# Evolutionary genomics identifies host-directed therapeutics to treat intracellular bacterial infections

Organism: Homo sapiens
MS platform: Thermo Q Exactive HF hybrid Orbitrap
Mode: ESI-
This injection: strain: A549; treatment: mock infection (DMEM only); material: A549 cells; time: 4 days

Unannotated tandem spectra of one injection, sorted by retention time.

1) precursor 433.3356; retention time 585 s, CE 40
59.0125	999
77.0141	116
198.9248	115
267.2396	117
301.7864	172

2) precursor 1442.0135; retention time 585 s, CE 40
152.9950	556
253.2181	107
255.2319	54
267.2333	400
281.2489	999
295.2652	82
389.2101	32
403.2254	75
417.2425	162
421.2384	30
435.2506	25
671.4639	39
685.4834	276
699.4989	264
713.5149	43
821.4733	31
1442.0077	749

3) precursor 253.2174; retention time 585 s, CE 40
56.2602	10
253.2173	999

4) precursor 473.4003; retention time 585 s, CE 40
61.9871	91
301.7639	82
301.8065	248
347.6523	38
404.9389	38
473.3999	999

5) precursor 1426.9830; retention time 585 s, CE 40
152.9950	283
218.9277	26
253.2170	24
254.9444	41
255.2332	673
256.2365	178
281.2489	315
282.2524	89
287.0703	27
301.7969	28
310.9714	27
391.2232	36
831.4583	26
832.4655	44
1326.3624	23
1426.9816	999

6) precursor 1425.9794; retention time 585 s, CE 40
99.9182	18
152.9949	310
214.9512	22
229.2698	17
254.9455	49
255.2331	779
281.2484	395
301.7839	73
391.2244	38
487.1679	17
812.7486	17
831.4621	90
1425.9779	999

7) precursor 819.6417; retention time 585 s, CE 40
88.9181	103
159.9876	97
181.1262	119
301.7979	468
332.8043	98
339.8224	91
387.3501	98
627.5208	999
669.1708	104
740.2552	92
759.6186	343

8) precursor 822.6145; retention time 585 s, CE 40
59.0127	41
61.9871	999
295.3186	37
301.7940	91

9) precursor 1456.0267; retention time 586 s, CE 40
152.9949	335
281.2487	999
282.2525	24
301.7721	51
301.8142	23
417.2420	132
435.2525	40
699.4980	377
755.5276	38
835.4925	34
1456.0266	703

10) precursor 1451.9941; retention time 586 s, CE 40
100.8907	16
152.9950	246
199.0421	16
217.2207	16
253.2178	39
254.9443	46
255.2330	280
281.2486	596
281.2835	34
301.7847	80
310.9730	21
375.4387	18
831.4596	31
857.4715	40
1128.4099	21
1408.9417	19
1451.9927	999

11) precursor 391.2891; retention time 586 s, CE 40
59.0126	999
301.8032	26
331.2675	21

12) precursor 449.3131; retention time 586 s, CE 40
59.6490	144
69.4708	152
79.4952	132
80.4262	125
118.3803	142
200.3081	133
301.7644	430
301.8074	999

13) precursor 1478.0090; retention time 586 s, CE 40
152.9951	221
228.1222	21
254.9431	51
281.2142	47
281.2488	975
301.7946	49
417.2407	35
503.5660	25
590.8182	23
606.2905	28
793.0576	22
857.4735	91
1478.0087	999

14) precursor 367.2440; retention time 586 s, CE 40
67.9332	802
178.1335	873
301.7957	999

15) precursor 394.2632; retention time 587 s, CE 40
59.0126	330
61.9871	999
120.9416	206
178.8272	188
192.0890	190
301.7827	361
306.8911	223

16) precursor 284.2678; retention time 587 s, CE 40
52.3282	46
58.3408	38
102.9503	38
123.1853	49
180.2479	42
284.2676	999

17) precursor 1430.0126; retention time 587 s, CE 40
152.9948	502
158.8869	34
253.2172	58
255.2329	484
281.2487	999
283.2646	55
391.2263	86
409.2361	23
417.2417	144
435.2518	33
671.4630	31
673.4823	326
699.4978	316
701.5157	34
729.5085	21
755.5200	32
809.4768	29
835.4917	24
1430.0111	981

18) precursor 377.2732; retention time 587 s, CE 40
60.4129	260
62.9128	286
76.2108	308
77.6343	313
79.7125	270
81.3532	341
128.2430	305
169.3615	287
301.7929	999

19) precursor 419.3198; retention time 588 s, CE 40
59.0125	999
78.2637	458
100.7075	431
101.5167	441
118.2605	434
158.3978	477
203.5235	496
301.7864	841

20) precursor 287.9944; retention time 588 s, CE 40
50.0786	42
59.0125	999
89.9856	45
203.9731	91
227.9722	93

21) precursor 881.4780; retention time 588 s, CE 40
61.9870	999
172.9663	108
301.7997	158
308.1279	116
722.1712	114
805.0308	103

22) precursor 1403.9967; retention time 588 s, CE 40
96.9684	53
152.9949	493
155.9967	31
255.2331	999
281.2489	465
391.2259	189
409.2354	47
417.2397	48
673.4823	652
729.5101	49
809.4730	56
1403.9950	907

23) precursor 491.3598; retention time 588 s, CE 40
62.0270	450
100.1064	482
152.0491	573
184.1484	491
184.1673	448
301.7880	999

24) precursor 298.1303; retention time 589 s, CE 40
60.9738	371
166.0323	174
182.0269	63
184.0423	999

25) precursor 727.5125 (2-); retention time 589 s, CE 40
152.9952	131
281.2490	999
282.2526	82
284.3766	30
285.3365	28
372.4494	24
417.2430	139
595.3876	42
1163.2412	38
1173.7880	41

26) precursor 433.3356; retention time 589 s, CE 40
59.0126	999
130.1351	122
156.1135	116
222.7787	110
252.2318	112
301.7915	715

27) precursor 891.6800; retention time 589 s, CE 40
301.8074	393
452.1704	413
494.6567	382
513.4542	374
699.5659	999
741.6080	717
831.6541	766

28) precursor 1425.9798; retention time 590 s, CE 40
152.0531	23
152.9949	266
164.9422	20
193.1830	20
253.2175	30
254.9442	57
255.2042	32
255.2333	603
281.2492	326
301.7745	53
361.7996	22
385.3224	25
391.2257	23
831.4556	70
1425.9792	999

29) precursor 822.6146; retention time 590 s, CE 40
61.9871	999
73.0321	35
73.0864	44
75.8825	37
267.9682	43
301.7985	195
306.8802	46
390.4448	42
469.2719	44
518.9673	45
798.5186	46

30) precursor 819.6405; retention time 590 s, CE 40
301.8036	192
596.9784	117
618.8533	146
627.5203	999
759.6174	347

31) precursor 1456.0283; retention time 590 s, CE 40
152.9949	312
281.2486	999
417.2414	193
435.2519	47
699.4982	489
755.5256	41
835.4919	49
1456.0275	709

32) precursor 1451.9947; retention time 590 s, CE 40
152.9949	225
214.9511	22
235.8005	14
253.2181	43
254.9443	54
255.2328	264
281.2488	606
283.2659	40
301.7763	20
365.7433	14
417.2404	24
439.2003	16
831.4597	30
857.4799	32
938.8543	18
1451.9938	999

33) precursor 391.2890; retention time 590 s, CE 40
59.0126	999
331.2680	23

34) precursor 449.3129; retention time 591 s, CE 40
50.6144	698
50.6591	598
52.2350	563
73.1556	613
87.6087	603
252.6579	654
286.9823	773
301.7920	999
387.7201	782

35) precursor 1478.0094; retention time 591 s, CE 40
152.9949	241
254.9442	49
281.2486	999
417.2421	30
857.4726	102
1478.0087	991

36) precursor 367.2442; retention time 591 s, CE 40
151.1502	603
197.8482	596
215.0854	805
301.7735	999

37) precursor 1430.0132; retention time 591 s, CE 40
152.9949	519
158.8872	30
253.2171	88
255.2330	444
281.2489	999
283.2644	82
391.2257	72
409.2366	23
417.2413	132
435.2519	31
671.4680	42
673.4825	277
699.4985	255
701.5125	47
729.5091	23
755.5236	26
835.4891	24
1430.0112	878

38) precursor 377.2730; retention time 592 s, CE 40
51.2821	279
63.3274	339
70.4169	315
87.2120	295
133.6611	296
215.4356	351
299.8658	309
301.8013	999
362.4597	313

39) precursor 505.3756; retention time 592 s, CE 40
59.0126	999
153.0273	23
301.7973	191
445.3530	78

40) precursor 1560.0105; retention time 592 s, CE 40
152.9947	239
164.2214	34
254.9441	38
281.2487	814
301.7788	44
301.8112	33
483.9919	25
857.4728	56
859.2876	34
1478.0083	999

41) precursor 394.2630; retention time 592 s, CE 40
59.0126	380
60.9262	208
61.9871	999
301.7900	471

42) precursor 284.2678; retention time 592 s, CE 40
57.0797	42
227.9331	43
256.0413	53
284.2676	999

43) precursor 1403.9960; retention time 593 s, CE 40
96.9683	78
140.1015	24
152.9949	512
155.9989	31
255.2328	999
281.2487	525
301.7780	49
301.8120	41
391.2255	174
409.2353	34
417.2381	62
673.1243	27
673.3543	42
673.4825	695
729.5063	71
809.4791	67
1403.9960	925

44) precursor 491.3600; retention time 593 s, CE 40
70.8830	394
97.9534	371
126.1068	446
204.1449	430
239.1349	406
301.7939	999

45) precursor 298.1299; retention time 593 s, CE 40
60.9740	313
148.0220	76
164.0169	84
166.0321	214
184.0155	72
184.0428	999
196.1589	51

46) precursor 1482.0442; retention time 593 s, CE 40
152.9949	583
216.2089	54
253.2166	70
279.2341	107
281.2485	999
282.1980	41
282.2524	321
301.7896	93
307.2662	284
308.2675	107
309.2787	74
313.1614	59
417.2408	173
543.5331	52
699.4999	208
700.5048	164
725.5093	143
726.5196	160
727.5217	68
728.5392	60
945.2400	45
1309.7540	58

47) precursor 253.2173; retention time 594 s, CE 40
63.9103	14
253.2173	999

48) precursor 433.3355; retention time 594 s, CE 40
59.0125	999
184.0309	104
301.7953	539
362.1590	105

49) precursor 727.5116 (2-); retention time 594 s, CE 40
120.9942	29
121.3072	31
122.5088	30
152.9952	67
280.2942	27
281.2485	999
282.2508	55
301.7844	34
417.2427	134
595.3932	38
1173.7590	40

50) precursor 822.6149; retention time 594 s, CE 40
61.9871	999
124.0111	24
169.7899	23
180.9590	24
207.9566	25
235.9452	25
301.8013	114
336.7094	24
362.0641	22
363.8155	29

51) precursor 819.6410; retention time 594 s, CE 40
215.8427	137
300.1218	114
301.7890	721
494.2398	133
571.0780	125
627.5209	999
759.6238	541

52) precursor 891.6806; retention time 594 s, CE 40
301.7751	411
301.8060	592
361.4243	425
457.4829	407
511.1665	406
629.9310	440
699.5544	939
741.6060	999
831.6630	565

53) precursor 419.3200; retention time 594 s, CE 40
59.0127	999
60.8508	294
65.5475	266
67.6791	291
68.2511	287
75.6277	256
171.8687	302
301.7709	346

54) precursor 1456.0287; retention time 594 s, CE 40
152.9949	349
281.2488	999
417.2415	178
435.2520	46
699.4983	459
755.5236	40
835.4904	40
1456.0275	633

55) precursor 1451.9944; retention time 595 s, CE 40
139.1329	40
152.9949	275
154.1216	36
253.2184	51
255.2334	278
281.2486	663
283.2631	93
301.8086	40
310.9709	39
326.3810	46
367.1600	37
458.9796	40
1451.9944	999

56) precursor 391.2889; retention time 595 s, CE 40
59.0126	999
301.7945	24

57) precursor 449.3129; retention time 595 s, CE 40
75.0495	367
91.5301	379
134.1615	335
215.5618	441
292.5831	462
301.7815	999

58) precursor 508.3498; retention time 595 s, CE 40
59.0128	456
61.9872	999
79.8962	381
116.9598	372
127.1572	342
301.8036	491

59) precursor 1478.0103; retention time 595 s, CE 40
152.9950	197
214.9505	26
254.9437	33
281.2487	899
310.9692	20
417.2409	27
857.4724	106
1478.0082	999

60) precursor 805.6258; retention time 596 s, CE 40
59.0128	544
83.9788	515
99.9178	440
167.1122	545
268.1624	501
627.5199	999
759.6219	631

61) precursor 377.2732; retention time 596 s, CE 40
106.0883	519
157.9483	531
231.9384	514
301.7833	999

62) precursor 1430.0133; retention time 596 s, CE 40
152.9951	481
208.0755	34
253.2173	96
255.2333	452
281.2488	940
283.2635	92
301.7867	66
391.2259	78
399.4763	35
417.2407	144
451.0735	37
619.0790	37
671.4660	69
673.4842	280
699.4980	256
701.5096	42
1070.6158	41
1430.0126	999

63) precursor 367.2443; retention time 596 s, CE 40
101.4720	514
107.4560	572
301.7878	999
313.0997	533
